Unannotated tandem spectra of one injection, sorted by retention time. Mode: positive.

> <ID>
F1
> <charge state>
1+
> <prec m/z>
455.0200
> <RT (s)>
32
m/z         Abundance %
-----------------------
58.066      30
86.096      100
455.019     21
END

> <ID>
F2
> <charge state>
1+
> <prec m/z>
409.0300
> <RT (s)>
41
m/z         Abundance %
-----------------------
58.066      26
86.096      100
409.031     37
END

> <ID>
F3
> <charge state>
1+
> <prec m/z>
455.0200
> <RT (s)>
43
m/z         Abundance %
-----------------------
58.066      30
86.097      100
455.019     24
END

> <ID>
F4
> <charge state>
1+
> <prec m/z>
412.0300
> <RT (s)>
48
m/z         Abundance %
-----------------------
58.066      30
86.096      100
87.100      11
412.030     11
END

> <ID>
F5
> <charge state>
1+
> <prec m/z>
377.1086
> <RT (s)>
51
m/z         Abundance %
-----------------------
58.066      29
86.097      100
377.109     50
END

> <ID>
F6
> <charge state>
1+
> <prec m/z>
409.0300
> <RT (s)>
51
m/z         Abundance %
-----------------------
58.066      27
86.097      100
409.031     36
END

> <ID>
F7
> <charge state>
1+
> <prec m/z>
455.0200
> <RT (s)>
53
m/z         Abundance %
-----------------------
58.066      32
86.097      100
455.019     22
END

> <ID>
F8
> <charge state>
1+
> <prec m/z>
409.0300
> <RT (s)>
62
m/z         Abundance %
-----------------------
58.066      26
86.097      100
409.031     36
END

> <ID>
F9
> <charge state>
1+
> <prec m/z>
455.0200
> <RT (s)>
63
m/z         Abundance %
-----------------------
58.066      33
86.097      100
455.019     21
END

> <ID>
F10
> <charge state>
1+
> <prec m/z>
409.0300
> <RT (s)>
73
m/z         Abundance %
-----------------------
58.066      25
86.097      100
409.031     37
END

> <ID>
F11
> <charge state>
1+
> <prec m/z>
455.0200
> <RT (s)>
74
m/z         Abundance %
-----------------------
58.066      29
86.096      100
455.019     23
END

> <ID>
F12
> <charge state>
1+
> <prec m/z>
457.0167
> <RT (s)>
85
m/z         Abundance %
-----------------------
58.066      31
86.096      100
87.100      5
457.017     19
END

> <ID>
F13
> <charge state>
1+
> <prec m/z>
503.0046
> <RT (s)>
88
m/z         Abundance %
-----------------------
58.066      35
86.096      100
503.005     11
END

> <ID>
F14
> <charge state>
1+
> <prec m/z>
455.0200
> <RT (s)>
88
m/z         Abundance %
-----------------------
58.066      32
86.096      100
455.019     21
END

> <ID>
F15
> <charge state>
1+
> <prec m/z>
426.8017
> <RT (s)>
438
m/z         Abundance %
-----------------------
90.977      100
101.071     14
162.998     12
190.901     5
END

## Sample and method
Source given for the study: environmental samples
Instrument: Q Exactive
Preparation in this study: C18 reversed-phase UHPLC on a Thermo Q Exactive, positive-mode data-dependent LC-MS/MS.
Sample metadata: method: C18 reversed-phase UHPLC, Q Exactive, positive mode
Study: EMP 500 Metabolomics
MassIVE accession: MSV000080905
